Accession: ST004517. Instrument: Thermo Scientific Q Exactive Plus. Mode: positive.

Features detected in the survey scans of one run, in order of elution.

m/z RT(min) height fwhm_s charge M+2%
118.0862 5.18 2.5e6 57 - -
368.2054 5.22 4.4e5 10 2 -
241.6581 5.23 7.8e5 5 2 -
328.1603 5.24 5.8e5 3 - -
356.1915 5.24 4.9e5 3 1 -
253.1646 5.25 3.9e6 7 1 1
270.1912 5.25 2.0e6 5 1 -
298.2225 5.25 1.9e6 7 1 -
159.1493 5.28 4.4e5 21 - -
245.1862 5.29 2.2e6 4 1 -
387.6925 5.29 5.3e5 3 2 -
162.0551 5.33 1.1e6 4 1 -
208.0606 5.34 4.4e6 4 1 -
269.1132 5.34 5.4e5 3 1 -
262.1188 5.36 7.8e5 3 1 -
295.1654 5.42 1.0e6 3 1 -
217.0974 5.43 1.5e6 4 1 -
323.1700 5.43 5.3e5 3 1 -
263.1028 5.47 9.1e5 4 1 -
223.1542 5.47 6.1e5 12 1 -
88.0758 5.48 1.9e6 42 - -
349.1831 5.48 8.3e5 3 1 -
113.9638 5.50 9.3e5 22 - -
404.2490 5.51 1.2e6 8 1 3
265.1548 5.56 6.3e5 4 1 -
336.7000 5.58 9.1e5 4 2 -
386.2385 5.59 2.1e6 5 1 -
341.1809 5.59 1.6e6 3 1 -
415.2187 5.59 5.3e5 9 1 -
265.1184 5.65 1.1e6 4 1 -
267.1439 5.69 2.7e6 3 1 -
312.2017 5.69 2.5e6 3 1 -
238.2015 5.69 5.5e5 3 - -
193.1436 5.69 5.0e5 4 - -
393.1517 5.70 7.4e5 3 1 -
231.1131 5.71 1.5e6 4 1 -
314.2174 5.72 3.9e6 6 1 2
245.1862 5.72 3.6e6 3 1 -
297.1910 5.72 1.8e6 6 1 3
342.2488 5.72 1.1e6 5 1 -
302.2076 5.72 4.8e5 5 1 -
86.0966 5.73 5.0e5 160 - -
175.1079 5.73 4.9e5 4 - -
277.1583 5.76 6.7e5 3 1 -
400.1239 5.82 7.6e5 3 1 -
418.1344 5.82 5.4e5 3 - -
298.1498 5.84 1.7e6 3 1 -
367.1964 5.84 7.0e5 3 1 -
326.1811 5.84 6.4e5 4 1 -
193.1435 5.85 9.9e5 5 1 -
332.1605 5.85 9.4e5 4 1 -
238.2014 5.85 7.3e5 10 - -
448.2752 5.86 9.5e5 8 1 4
393.2092 5.86 5.5e5 3 1 -
88.0758 5.89 1.9e6 9 - -
328.2229 5.90 4.5e5 4 1 -
88.0758 5.93 1.7e6 5 - -
377.1456 5.93 1.6e6 4 1 -
273.1307 5.93 5.6e5 4 2 -
430.2648 5.98 1.9e6 4 1 -
385.2069 5.98 1.1e6 4 1 -
275.1392 5.98 8.3e5 5 1 -
249.1348 5.99 4.3e5 4 - -
269.1749 6.00 2.0e6 4 1 -
231.1131 6.01 7.4e5 4 1 -
245.1862 6.03 1.9e6 4 1 -
100.0757 6.04 1.3e6 117 - -
314.2175 6.07 5.6e5 4 1 -
289.1185 6.07 4.8e5 4 1 -
267.1804 6.08 7.7e5 12 1 -
296.1706 6.09 1.5e6 4 1 -
131.1200 6.10 1.0e6 3 - -
307.2382 6.10 1.0e6 3 1 -
358.2436 6.12 4.2e6 5 1 2
341.2172 6.12 8.0e5 6 1 -
386.2749 6.12 4.8e5 5 1 -
265.1436 6.12 4.6e5 4 1 -
298.1862 6.13 6.4e5 4 1 25
162.0550 6.17 2.6e6 4 1 -
492.3013 6.17 8.7e5 9 1 5
411.2223 6.18 5.0e5 3 1 -
460.3113 6.19 4.1e6 5 1 4
311.1700 6.19 1.5e6 3 1 -
356.2278 6.19 8.2e5 5 1 -
437.2354 6.19 6.8e5 3 1 -
279.1704 6.21 7.7e5 4 1 -
354.2081 6.22 6.3e5 4 2 -
460.2388 6.22 4.8e5 12 1 -
194.0813 6.25 2.7e6 4 1 -
118.0862 6.31 2.2e6 333 - -
474.2909 6.31 1.6e6 3 1 -
429.2333 6.32 1.0e6 3 1 -
323.1604 6.32 5.3e5 4 1 -
342.1762 6.34 1.6e6 4 1 3
370.2075 6.36 5.0e5 4 1 -
192.0656 6.39 6.5e5 4 1 -
232.1546 6.41 2.6e6 4 1 -
214.1439 6.41 5.6e5 4 - -
166.0864 6.42 8.5e5 5 1 -
209.0922 6.42 7.3e5 4 1 -
